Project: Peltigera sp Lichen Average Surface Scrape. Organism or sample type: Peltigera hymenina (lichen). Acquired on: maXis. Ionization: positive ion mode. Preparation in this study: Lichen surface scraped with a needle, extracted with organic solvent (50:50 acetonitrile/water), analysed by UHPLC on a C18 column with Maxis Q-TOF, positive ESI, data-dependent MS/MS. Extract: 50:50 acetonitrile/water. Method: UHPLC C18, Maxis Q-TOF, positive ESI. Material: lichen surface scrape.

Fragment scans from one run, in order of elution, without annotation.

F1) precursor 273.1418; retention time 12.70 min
72.9871;1.8
116.8961;1.8
129.0697;1.6
136.8747;1.5
159.0806;1.5
177.9102;1.5
191.2445;1.7
205.1661;1.6
208.2135;1.6
216.9304;1.5
221.1959;1.8
231.9324;1.6
271.1456;1.7
273.1455;100.0

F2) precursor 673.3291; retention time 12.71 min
195.1201;6.3
242.0462;6.4
244.0694;6.5
322.2179;10.7
346.1591;7.6
366.1038;6.7
371.6639;6.9
403.1824;7.4
431.6845;6.3
496.7633;7.6
511.2845;6.5
512.2810;8.3
633.3989;6.4
673.3365;100.0

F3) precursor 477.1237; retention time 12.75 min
84.0632;8.1
145.0521;7.6
171.1019;7.6
204.0153;7.1
217.0000;7.3
219.0720;6.9
232.1366;9.6
235.1436;7.4
251.0330;7.3
272.1232;7.0
378.2067;8.1
439.5051;7.4
475.3104;12.5
477.1279;100.0

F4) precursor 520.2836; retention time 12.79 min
273.1446;100.0
274.1486;13.7
291.1547;13.6
292.1540;7.8

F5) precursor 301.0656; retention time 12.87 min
136.0191;7.0
207.1351;6.9
232.0356;7.0
239.0489;6.9
239.1074;7.0
244.0322;7.0
245.0750;6.9
257.0725;12.2
258.0537;20.3
283.1004;7.0
286.0467;8.9
287.0592;8.1
295.0761;7.0
301.0693;100.0

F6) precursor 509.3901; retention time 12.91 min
213.1154;9.7
237.0554;10.2
259.1656;100.0
260.1666;28.1
261.1776;31.6
265.0844;13.1
287.1429;9.9
364.1237;10.0
384.1950;11.1
395.7192;9.7
424.1575;11.1
507.2599;14.3
507.3003;13.3
509.3940;39.3

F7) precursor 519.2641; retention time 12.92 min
271.1304;100.0
272.1330;12.7
273.1392;3.7
289.1413;14.8

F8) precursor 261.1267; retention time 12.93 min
45.0632;3.7
143.0410;4.6
151.0777;4.3
161.1532;3.7
166.8189;4.6
170.0633;4.4
218.2366;4.1
222.1083;4.6
237.1168;4.5
238.9900;4.0
249.0664;4.6
257.0673;5.0
259.1669;10.2
261.1299;100.0

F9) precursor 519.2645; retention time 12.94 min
271.1297;100.0
272.1316;14.3
289.1397;18.2
290.1443;3.3

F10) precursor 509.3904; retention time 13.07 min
137.1286;16.1
150.1716;21.0
158.0730;14.3
163.1505;15.5
277.1342;16.4
297.1926;14.9
348.2061;14.3
350.0396;14.6
414.3123;16.1
471.3106;25.2
474.1451;15.8
489.0478;14.6
489.2485;16.1
509.3957;100.0

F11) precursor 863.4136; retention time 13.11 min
214.1456;43.3
239.2099;38.8
329.1249;41.1
344.2989;45.5
361.3065;100.0
362.3065;45.5
379.3232;70.2
380.3230;43.3
397.3317;64.2
415.3299;44.0
423.9326;38.8
433.3562;97.8
455.3389;89.6
680.4097;41.1

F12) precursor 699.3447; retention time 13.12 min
144.0761;21.2
213.0315;21.2
240.1517;24.8
301.2104;20.7
323.1009;27.9
344.0331;21.6
489.2627;20.7
535.3883;22.1
537.3011;100.0
538.3032;23.9
600.2526;23.0
650.2450;23.9
651.2808;26.1
653.2886;22.5

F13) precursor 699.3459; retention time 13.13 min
138.9854;19.2
229.1551;19.6
246.1072;18.0
271.1367;18.8
353.1934;18.4
365.1097;32.7
418.6994;17.7
426.1403;19.2
490.1842;18.4
537.3035;100.0
538.3085;41.0
541.2856;17.7
679.2162;22.9
696.7570;23.3

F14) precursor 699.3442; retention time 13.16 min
201.1687;29.6
225.7869;28.6
278.7202;34.4
307.8302;26.4
317.1679;25.9
322.1177;28.0
327.1598;25.4
365.1046;25.4
395.2803;30.7
537.2945;100.0
538.3094;42.8
636.2469;29.6
696.4992;28.6
697.3662;28.0

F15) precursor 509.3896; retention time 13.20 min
134.1015;8.7
258.1120;9.0
259.1683;11.9
288.9267;10.8
333.1813;9.5
370.0654;10.2
385.0743;8.6
386.7360;9.2
476.6620;9.0
477.6750;9.4
480.0982;9.5
503.7700;9.4
507.0531;28.4
509.3960;100.0

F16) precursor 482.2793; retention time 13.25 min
121.9724;10.8
148.0641;10.3
216.0617;16.2
341.2680;100.0
342.2669;44.1
366.0136;9.4
429.1771;9.9
441.3035;12.1
459.2035;9.6
461.3428;10.3
467.1278;9.2
479.2395;17.7
479.4365;13.0
480.4339;14.7

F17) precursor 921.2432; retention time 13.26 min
225.1948;76.4
226.0558;72.2
435.2307;75.0
484.7036;76.4
489.1703;76.4
505.4056;86.1
515.1575;75.0
534.2872;75.0
583.1614;79.2
586.7429;73.6
746.3739;73.6
789.9711;91.7
822.6876;75.0
919.2513;100.0

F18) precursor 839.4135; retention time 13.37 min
86.8636;10.4
137.0886;7.3
215.0050;7.9
245.1456;8.0
245.2236;8.2
274.0078;7.7
325.1173;11.8
421.2392;7.6
427.1874;8.3
441.2217;8.3
660.6380;8.0
699.3578;14.1
788.1086;7.9
839.4195;100.0

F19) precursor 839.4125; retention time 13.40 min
129.9257;9.3
190.0762;8.2
202.8432;6.1
264.2393;6.9
296.2118;6.8
311.1634;6.2
333.2029;6.2
335.2296;6.4
347.0999;7.2
501.1150;6.9
515.3146;6.2
521.6199;7.1
795.6937;6.9
839.4156;100.0

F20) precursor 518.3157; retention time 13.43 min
107.0831;7.7
157.1035;7.7
184.0737;100.0
359.2827;10.4
373.0621;9.1
424.2564;9.4
453.1085;7.8
476.0323;8.8
480.1171;10.8
481.1048;7.7
507.8506;8.7
515.2857;8.1
515.3482;8.1
518.3211;55.5

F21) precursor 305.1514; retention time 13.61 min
122.0568;8.5
123.0676;5.2
124.0765;7.3
131.8911;4.9
150.0530;13.8
151.0635;9.5
234.0073;5.0
254.1337;5.4
258.0386;5.5
263.1569;6.6
285.7723;5.6
293.0656;5.0
303.1332;70.3
305.1548;100.0

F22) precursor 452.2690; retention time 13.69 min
107.0850;9.5
121.0969;8.6
149.1341;9.3
150.1009;8.8
151.0385;8.3
200.9116;8.3
215.1892;8.5
256.9746;9.5
299.2684;9.9
311.2563;100.0
312.2587;24.7
391.2278;8.8
434.2687;16.1
452.2758;39.2

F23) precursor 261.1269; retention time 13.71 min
122.0055;1.6
147.9771;1.5
153.8992;1.9
169.9647;1.7
181.7803;2.4
184.0414;1.7
193.0846;1.6
199.1103;1.5
221.9245;2.1
242.0459;1.5
258.2302;1.6
259.1640;32.3
259.2547;1.6
261.1298;100.0

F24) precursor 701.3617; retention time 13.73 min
148.0083;3.4
154.1238;3.1
277.0905;2.9
302.1431;2.9
365.1021;4.9
421.1384;3.6
502.0461;3.1
539.3176;11.9
540.3258;8.7
613.6029;3.0
631.3202;3.1
639.0099;3.0
662.3379;3.3
701.3685;100.0

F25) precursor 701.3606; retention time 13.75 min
245.2330;3.2
259.0761;2.7
349.1493;2.2
421.1325;5.0
492.2517;2.4
539.3139;15.2
540.3156;6.5
541.3283;2.5
691.3436;2.4
697.3540;2.4
698.3509;3.2
699.3252;2.6
699.3821;2.8
701.3699;100.0

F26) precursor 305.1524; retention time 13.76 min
115.0502;5.7
138.0668;6.0
149.0950;5.2
167.0526;5.7
179.1037;5.3
185.0523;5.3
230.1287;5.1
266.1317;6.6
280.8735;5.8
300.2121;6.8
303.1248;11.0
303.1846;11.3
303.2372;4.8
305.1556;100.0

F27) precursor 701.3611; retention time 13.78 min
154.0694;2.6
213.0368;2.5
259.0697;2.7
287.2235;2.8
341.7655;3.1
361.0572;2.5
365.1143;4.1
477.1696;2.7
539.3134;13.9
540.3203;6.6
584.9359;2.5
682.2471;2.8
695.2009;2.8
701.3689;100.0

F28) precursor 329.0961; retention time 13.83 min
132.0551;11.2
133.0654;11.2
240.0747;17.1
268.0721;100.0
269.0784;14.5
270.0785;8.3
284.0724;8.3
285.0773;7.9
296.0667;56.5
297.0675;11.7
313.0768;8.1
314.0765;19.5
327.0988;9.1
327.1595;13.9

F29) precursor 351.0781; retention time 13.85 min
121.0247;9.3
127.1121;7.0
184.0764;7.2
184.2142;11.0
230.0626;7.0
233.9705;7.3
262.1341;9.2
299.0412;7.7
300.0057;8.5
313.8480;7.8
334.1373;9.5
336.0554;10.2
349.1786;100.0
351.0829;78.2

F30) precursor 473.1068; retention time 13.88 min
197.0591;14.7
199.0757;15.2
212.0840;11.9
213.0900;14.3
214.0609;14.0
223.0802;11.1
226.0636;13.7
239.0696;22.0
240.0811;11.7
247.0174;14.0
273.0232;14.4
329.0782;12.7
438.1516;15.3
473.1135;100.0

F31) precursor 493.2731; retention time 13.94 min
120.0794;83.6
125.0025;47.3
184.0720;100.0
219.1436;33.3
236.1462;62.3
248.1437;35.3
267.1414;34.3
295.1404;36.7
301.1860;34.3
346.2130;74.4
394.2090;55.6
465.2890;77.8
478.3559;31.4
493.2756;46.9

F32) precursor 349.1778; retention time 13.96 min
91.0534;7.6
150.0493;8.1
158.0652;8.1
179.1037;8.0
189.1250;7.8
223.0553;8.3
229.0853;7.6
266.8597;7.8
285.8793;8.8
329.2794;7.8
330.2589;7.6
334.1078;9.1
347.1038;17.9
349.1807;100.0

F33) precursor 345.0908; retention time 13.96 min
56.9372;6.8
118.9078;7.6
142.0665;8.2
155.9602;7.9
256.0751;29.5
257.0794;15.5
261.7311;7.0
284.0685;26.5
312.0600;13.7
315.0448;8.9
329.0542;10.6
330.0757;20.0
343.3253;7.5
345.0933;100.0

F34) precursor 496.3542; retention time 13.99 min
184.0718;26.5
200.1480;16.6
236.1479;100.0
237.1564;18.8
247.1324;18.4
315.1046;12.8
346.2168;11.9
400.1544;11.3
427.9744;13.3
457.2304;15.9
475.3982;14.6
478.3488;17.7
493.2777;11.3
494.3212;26.6

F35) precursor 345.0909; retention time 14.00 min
148.1926;23.2
181.0672;20.2
221.1513;24.5
227.0726;19.8
229.1549;20.7
256.0692;44.7
260.0726;21.5
272.0626;19.8
283.1369;27.0
284.0671;100.0
312.0624;48.1
315.0470;32.9
329.0595;25.3
330.0731;33.3

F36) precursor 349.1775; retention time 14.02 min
143.0341;7.7
150.9410;7.9
172.1229;8.8
189.1666;9.8
191.1015;7.9
197.0908;8.8
247.7555;9.3
248.2978;9.0
255.1406;9.5
270.7731;9.7
305.1579;10.9
347.1487;8.8
347.2593;10.0
349.1823;100.0

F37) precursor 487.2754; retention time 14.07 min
255.1346;100.0
256.1371;16.3
273.1433;10.8
274.1472;7.9

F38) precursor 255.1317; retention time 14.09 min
65.9376;67.1
99.1040;70.0
115.9082;67.1
118.8951;67.1
123.1117;71.5
135.8729;65.7
139.0458;65.7
147.0079;81.4
151.1097;74.3
157.0986;62.9
213.9196;100.0
221.0864;92.9
229.9874;77.2
238.1357;68.6

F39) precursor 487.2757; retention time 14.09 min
255.1348;100.0
256.1375;17.5
273.1442;12.5
274.1489;3.8

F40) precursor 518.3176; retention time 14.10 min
104.1100;5.1
113.1436;5.2
124.9991;6.8
134.0142;4.8
156.9440;5.4
166.0693;5.1
184.0724;100.0
185.0764;5.4
202.0760;4.7
317.3205;4.8
496.8031;5.0
502.3454;4.9
515.9808;5.7
518.3239;15.7

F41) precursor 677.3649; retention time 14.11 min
82.9576;8.3
130.0484;8.5
220.1817;9.5
317.1184;14.6
365.1048;12.5
379.3351;9.6
442.2856;8.3
448.1736;8.3
461.1427;8.2
512.9608;8.7
515.3193;23.9
516.3176;10.3
611.6191;8.2
677.3736;100.0

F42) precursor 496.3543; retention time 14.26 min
149.0301;18.3
226.1284;16.7
236.1466;100.0
237.1534;30.7
271.2078;16.7
335.2673;21.7
345.1346;18.0
347.1045;19.3
370.2575;16.7
371.2249;17.3
453.3310;18.0
476.3283;18.3
478.1893;17.7
494.3423;25.3

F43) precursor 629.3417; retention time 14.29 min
105.0723;7.5
144.9809;6.9
187.0485;11.1
217.9991;7.8
252.1581;7.8
309.0018;7.3
331.1869;7.6
430.0781;7.5
455.2896;8.5
523.2000;7.8
617.9567;7.3
627.3401;8.2
627.3826;8.8
629.3488;100.0

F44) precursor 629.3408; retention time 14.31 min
163.0593;6.9
184.0766;5.6
203.1819;4.9
303.2828;12.5
312.1616;4.6
362.9515;4.6
494.0918;5.1
496.7321;5.1
587.0263;4.6
626.3384;6.6
626.4826;5.2
627.3320;5.2
627.3967;6.0
629.3491;100.0

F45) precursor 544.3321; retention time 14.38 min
104.1057;26.2
125.1298;8.8
146.9776;16.6
184.0716;74.0
185.0693;10.5
210.0866;10.3
251.1171;15.9
317.1999;12.1
337.2672;12.1
483.2495;35.6
484.2649;11.1
542.1776;8.8
542.3197;63.6
544.3377;100.0

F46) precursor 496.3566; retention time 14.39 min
46.0451;7.4
93.0672;7.2
107.0848;8.4
121.0630;7.6
139.8615;8.3
220.1720;7.1
236.1467;80.0
237.1494;20.2
261.1760;8.6
314.2987;6.8
315.1603;6.8
447.7843;7.0
478.3418;11.5
496.3601;100.0

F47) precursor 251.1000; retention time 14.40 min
69.0539;5.6
91.0231;4.7
157.1063;5.0
158.9648;4.5
159.1220;5.7
169.0938;4.5
180.8449;5.9
204.9975;4.5
208.9403;4.7
233.1156;4.5
233.1505;13.2
237.0614;5.2
249.1878;4.9
251.1020;100.0

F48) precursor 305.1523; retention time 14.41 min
75.9322;46.0
133.0936;40.7
219.0722;36.3
225.8763;39.8
227.0054;37.2
235.0920;36.3
237.0522;40.7
238.7468;39.8
254.8921;50.4
256.0119;46.0
256.9522;38.9
270.9919;39.8
278.2282;41.6
303.1367;100.0

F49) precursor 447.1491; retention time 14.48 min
126.0258;10.3
135.1149;10.0
165.1339;8.6
186.1015;10.0
187.1429;8.6
256.1358;9.3
265.2460;8.7
311.8795;8.2
367.2292;8.0
386.0933;9.3
395.3069;7.9
427.2820;8.2
427.3256;8.6
447.1529;100.0

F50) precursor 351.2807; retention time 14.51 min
63.9471;9.2
95.0080;9.9
122.0604;18.2
122.0912;8.6
168.1093;9.0
263.1340;7.7
286.8698;7.2
302.0327;7.2
322.3032;7.1
326.1703;8.0
333.2719;9.5
349.1820;100.0
349.2398;10.7
351.2857;99.1

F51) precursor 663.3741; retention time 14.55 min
176.9795;9.5
183.0545;9.6
206.1107;8.9
215.1282;8.6
236.1311;10.5
254.2066;9.6
339.2798;10.2
470.2222;9.8
492.9376;8.2
586.1815;8.2
588.0895;8.4
627.1475;8.8
657.2012;8.9
663.3820;100.0

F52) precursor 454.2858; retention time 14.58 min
121.1038;10.0
147.0429;9.6
184.0763;13.3
198.8686;11.9
276.9220;9.6
282.2798;18.7
313.2728;100.0
314.2723;26.1
354.1396;9.6
393.2344;19.6
394.2380;14.4
436.2800;44.4
437.2890;11.1
454.2889;55.6

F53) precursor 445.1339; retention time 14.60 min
91.0724;7.7
131.0852;8.2
154.0768;8.7
165.0598;9.8
175.1094;7.7
186.0093;7.7
187.0695;8.7
241.1206;8.0
290.0739;9.0
336.0934;8.2
423.1558;8.7
437.7213;8.2
442.1255;7.9
445.1401;100.0

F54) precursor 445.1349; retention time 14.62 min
107.0829;5.8
121.0640;5.2
133.0982;8.1
176.0748;5.3
211.0718;5.8
265.1198;5.8
302.1881;5.3
328.2365;6.4
372.6883;6.2
406.6579;5.3
423.1553;16.0
427.2741;5.8
429.3254;5.5
445.1385;100.0

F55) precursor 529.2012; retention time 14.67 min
105.0339;5.4
117.0677;5.6
238.1223;17.4
250.1637;5.6
260.1056;13.2
269.1015;7.9
292.0938;38.4
293.1060;7.5
293.1333;5.8
469.3028;5.8
470.3296;5.5
527.2846;9.4
527.3170;5.6
529.2074;100.0

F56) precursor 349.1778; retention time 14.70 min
136.0583;6.5
148.1198;5.9
182.1157;7.8
232.0562;5.3
233.1217;5.9
247.2008;6.0
256.8820;5.7
289.0955;6.8
325.0531;7.8
340.2442;5.3
341.1443;5.7
347.1739;9.4
347.2138;9.7
349.1811;100.0

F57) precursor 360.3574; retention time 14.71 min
155.1411;7.6
158.7993;8.2
179.2077;7.4
227.1314;8.7
240.9570;8.1
255.0701;10.0
268.2967;25.8
270.3109;7.7
277.1039;8.4
288.0643;9.4
319.0525;8.4
335.1129;13.3
338.1840;7.7
360.3607;100.0

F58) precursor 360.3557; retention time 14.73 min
126.0484;21.2
129.0469;21.6
148.0375;22.1
159.0779;22.1
163.1121;23.4
165.0114;23.4
177.1276;25.7
265.0585;23.9
268.2987;100.0
269.2962;50.9
289.3258;21.2
307.1284;21.2
315.2281;22.5
325.1286;24.3

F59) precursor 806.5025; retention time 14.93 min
238.1300;59.5
294.1541;95.0
298.2063;65.9
323.2565;79.8
324.2554;100.0
332.1402;59.5
439.3570;62.0
468.2745;64.6
481.3983;62.0
658.3207;77.2
675.7103;62.0
741.5505;74.7
779.5092;89.9
795.4885;68.4

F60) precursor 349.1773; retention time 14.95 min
175.1523;10.2
211.0061;7.6
229.1947;8.4
289.1677;8.2
290.1568;7.1
296.0723;8.2
297.2104;7.4
308.2082;10.2
313.2252;7.1
317.1651;8.4
329.2599;8.2
347.2155;15.8
347.2516;9.9
349.1819;100.0

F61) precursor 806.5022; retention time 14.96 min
113.0928;40.9
145.1004;50.9
239.1226;40.9
319.2167;45.5
323.2532;49.1
435.3063;45.5
456.3512;43.6
518.3268;52.7
640.4312;61.8
716.7310;50.9
730.1625;46.4
778.5240;100.0
779.5239;49.1
804.5055;50.0

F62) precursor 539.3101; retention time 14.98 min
146.9595;9.4
147.1163;9.4
161.8285;10.2
183.1190;10.0
247.2103;9.0
282.2868;9.2
315.1682;10.8
361.2998;9.2
419.0125;10.6
425.7578;9.4
507.4977;11.8
520.1164;9.6
523.2303;9.2
539.3140;100.0

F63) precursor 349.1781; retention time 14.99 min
49.9073;8.3
121.0992;5.9
143.0886;5.4
151.1022;5.2
252.0942;5.2
289.2108;6.5
310.1422;7.5
314.1266;7.7
319.2483;5.7
325.0210;6.1
328.7563;6.2
347.2130;12.4
347.2632;7.2
349.1821;100.0

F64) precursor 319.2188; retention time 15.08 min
153.0781;8.2
167.0838;8.1
188.9830;8.1
190.0626;10.6
226.1010;7.8
234.8726;8.4
256.1396;8.7
259.1592;12.0
269.1181;7.6
283.0699;8.1
285.1566;8.1
301.2119;100.0
302.2169;16.2
317.2145;7.6

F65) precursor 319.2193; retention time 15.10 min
154.1561;1.7
182.9575;1.9
243.8887;1.9
252.7297;1.8
257.1535;1.8
258.1534;2.3
259.1672;2.7
260.1110;1.9
301.2122;19.4
302.2197;4.4
314.0511;1.9
317.1823;2.8
317.2108;4.1
319.2240;100.0

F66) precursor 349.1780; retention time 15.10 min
107.0830;9.1
146.1066;7.6
170.9938;6.3
187.0697;6.5
197.0290;8.0
199.0597;6.8
214.0784;8.1
223.2220;6.6
233.8152;7.3
243.1246;7.3
284.7768;7.8
293.2629;7.8
347.2230;15.1
349.1814;100.0

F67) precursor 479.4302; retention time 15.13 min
103.0357;38.8
143.0434;40.3
165.0549;38.8
173.0770;48.9
174.0551;38.1
224.1538;38.1
321.3279;71.9
322.3283;41.0
422.3665;46.7
435.3432;43.1
461.4253;94.9
462.4287;100.0
463.4232;53.9
464.3105;53.9

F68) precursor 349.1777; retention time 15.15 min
55.9459;7.2
77.9154;5.4
107.0831;6.6
113.0186;7.0
215.9259;6.1
219.1403;5.5
259.1588;5.3
259.8000;5.4
287.1534;5.6
304.0946;5.9
321.1504;5.0
329.2115;5.9
347.2202;22.4
349.1814;100.0

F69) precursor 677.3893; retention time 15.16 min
153.1225;54.7
193.0571;61.9
203.1497;76.2
277.1838;61.9
422.4176;67.8
436.1703;54.7
449.2130;100.0
533.3408;60.7
579.3283;54.7
617.2728;55.9
641.6554;58.3
649.4058;96.4
660.4505;58.3
675.3736;70.2

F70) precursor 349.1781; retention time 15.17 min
196.1030;7.1
198.9675;6.7
203.1785;7.0
217.1622;7.0
267.1663;6.7
278.8900;7.4
295.1207;6.8
311.1711;7.1
323.2050;6.7
335.2303;9.4
343.4172;9.8
347.1795;7.0
347.2160;45.4
349.1814;100.0

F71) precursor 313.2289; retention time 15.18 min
146.8416;14.8
161.1105;16.6
173.7982;14.8
184.0633;16.6
232.0872;15.1
238.0806;18.9
239.1413;15.4
255.1327;100.0
256.1417;35.5
257.1157;14.8
259.1463;16.6
266.1652;18.1
273.1431;21.3
290.6857;16.6

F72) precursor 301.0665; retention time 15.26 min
47.9899;6.5
96.0408;6.1
118.8731;5.4
127.8670;6.1
151.0373;100.0
152.0424;16.6
169.1015;5.8
205.1228;5.8
257.0305;8.0
261.0424;6.5
267.2123;5.3
280.1669;5.9
283.1753;5.6
285.2142;8.2

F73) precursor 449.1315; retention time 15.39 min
159.0688;4.0
173.0766;6.3
175.1521;4.2
197.0589;9.6
199.0657;4.0
210.0692;4.9
211.0764;8.5
251.0685;5.0
324.2220;4.3
400.9238;4.1
421.1375;11.7
431.1325;9.9
447.2487;4.1
449.1365;100.0

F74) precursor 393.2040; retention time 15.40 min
123.1206;67.8
157.1000;64.5
159.0857;64.5
185.0800;64.5
207.9179;80.6
209.1250;69.4
213.1217;79.0
248.8973;71.0
267.1565;71.0
268.1985;77.4
286.1461;79.0
286.2673;90.3
389.3869;100.0
391.1484;72.6

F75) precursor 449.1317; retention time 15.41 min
197.0552;6.6
199.0737;5.4
211.0729;11.7
223.0710;7.2
225.0486;5.6
238.0632;5.6
251.0724;13.2
252.0783;6.0
302.0952;5.7
361.1295;5.2
421.1447;10.3
431.1222;17.2
432.1334;7.3
449.1361;100.0

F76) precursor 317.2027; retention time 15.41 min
133.0960;4.5
165.0584;5.3
197.0876;3.6
205.0346;4.6
237.0155;3.6
243.0842;4.5
247.0129;5.5
256.1352;9.2
286.1353;4.2
290.9938;3.8
298.0610;3.7
307.3761;4.4
315.1543;20.3
317.2074;100.0

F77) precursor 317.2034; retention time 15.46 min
52.9949;1.2
55.9621;1.3
86.0751;1.3
147.1257;1.3
234.1039;1.3
235.0336;1.2
250.0122;1.5
256.1405;1.7
257.0282;1.5
257.1490;1.8
283.1504;1.6
315.1530;16.1
315.2303;1.9
317.2067;100.0

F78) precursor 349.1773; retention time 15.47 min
139.1117;5.6
172.1143;5.6
181.0961;5.3
190.9769;5.2
196.8805;5.3
254.1138;5.3
255.0887;5.1
268.0605;5.8
306.1658;5.7
317.8621;6.7
339.0148;5.1
347.2191;6.3
347.2563;9.0
349.1814;100.0

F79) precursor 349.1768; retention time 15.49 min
144.9010;5.9
153.9828;6.8
165.0213;7.8
165.0543;18.8
166.0610;5.9
175.1488;7.0
180.1305;5.9
199.1407;6.6
285.1223;6.7
286.1584;6.6
288.1652;5.9
293.2896;6.2
347.2467;7.1
349.1811;100.0

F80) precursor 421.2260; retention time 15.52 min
109.0963;53.5
146.9832;100.0
181.0590;87.2
188.1547;54.7
194.9281;59.3
203.0398;80.3
235.1623;54.7
321.1446;71.0
364.2263;73.3
381.2441;65.1
404.0895;63.9
418.2875;87.2
419.0083;55.8
419.2608;58.2

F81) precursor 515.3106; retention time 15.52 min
104.1071;5.6
123.9765;6.1
182.0889;7.1
184.9984;5.6
203.0530;5.5
256.2445;5.3
287.2339;6.5
315.2281;10.1
353.2153;5.9
386.2035;6.7
506.7670;5.8
512.3319;7.6
513.3391;20.4
515.3180;100.0

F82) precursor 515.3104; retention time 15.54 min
104.1139;7.8
165.0583;8.4
227.1402;9.5
259.0735;8.3
373.2617;7.8
373.6540;8.4
403.0823;8.4
480.0488;8.6
482.0394;9.2
500.2915;9.2
512.3354;9.2
512.3925;8.0
513.3532;16.1
515.3170;100.0

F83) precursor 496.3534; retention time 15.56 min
124.9851;1.8
184.0696;4.1
216.1341;1.8
236.1194;2.0
236.1481;6.1
302.3347;2.1
315.1965;2.0
353.3040;7.2
354.3000;2.7
393.3024;5.2
409.2906;32.7
410.2922;10.0
481.3197;2.3
496.3600;100.0

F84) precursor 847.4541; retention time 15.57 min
151.1491;70.4
329.0100;65.4
450.3174;74.1
464.7365;60.5
483.3655;56.8
531.0736;61.8
549.2665;56.8
591.2304;100.0
592.2493;72.9
595.1299;71.6
659.3633;98.8
803.7901;65.4
808.0024;70.4
845.0420;58.0

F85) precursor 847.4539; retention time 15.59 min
74.0657;66.3
154.8987;47.7
203.0705;46.7
239.2428;50.5
337.1169;45.8
392.3184;63.6
411.0377;56.1
473.2229;48.6
544.3372;53.3
582.0388;45.8
591.1971;55.1
591.2345;65.4
659.3511;100.0
818.8978;46.7

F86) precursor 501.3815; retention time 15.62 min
154.0550;6.2
197.1606;6.4
236.1480;100.0
237.1525;13.4
256.9814;6.2
417.0638;6.5
428.8688;5.7
445.2038;5.7
445.3928;6.5
453.2442;6.0
456.7680;5.7
498.3672;13.4
499.3326;16.8
499.3774;8.3

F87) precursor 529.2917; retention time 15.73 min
256.1426;7.6
282.7651;7.5
291.1331;7.4
299.1574;7.5
355.2644;9.1
479.6995;8.4
485.3351;8.8
497.2906;7.6
500.5849;7.5
504.1404;8.2
508.2870;7.8
527.3233;8.5
527.4545;8.4
529.2990;100.0

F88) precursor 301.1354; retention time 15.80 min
125.0938;36.8
143.1077;36.8
155.0842;36.0
185.0770;35.2
221.1543;36.0
236.1401;39.2
240.2348;51.2
257.1552;33.6
261.1136;36.8
270.0559;42.4
285.2272;34.4
299.1511;33.6
299.1707;100.0
299.2719;40.8

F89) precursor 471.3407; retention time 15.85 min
157.1407;27.0
227.0714;20.0
229.1637;19.3
236.1458;100.0
237.1748;20.4
247.1600;18.9
261.1712;20.0
281.2208;19.6
389.1188;20.4
419.3178;19.3
454.3352;28.1
458.5042;18.9
469.3174;29.6
471.3456;88.9

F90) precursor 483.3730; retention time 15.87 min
111.0193;36.0
161.0595;32.7
226.1605;33.3
228.1554;32.7
231.1323;32.0
335.0617;33.3
341.3041;69.3
384.1368;44.0
406.6700;48.6
463.4209;42.0
480.4359;100.0
481.2603;88.6
481.2893;98.0
481.4387;54.6

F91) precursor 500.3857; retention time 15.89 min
231.1353;2.3
236.1470;21.2
237.1481;2.3
339.2874;3.1
387.2090;1.8
465.1724;1.6
482.3835;9.9
483.3790;1.7
485.7951;1.6
497.2884;2.3
497.3693;1.9
498.2905;4.1
498.3708;3.2
500.3913;100.0
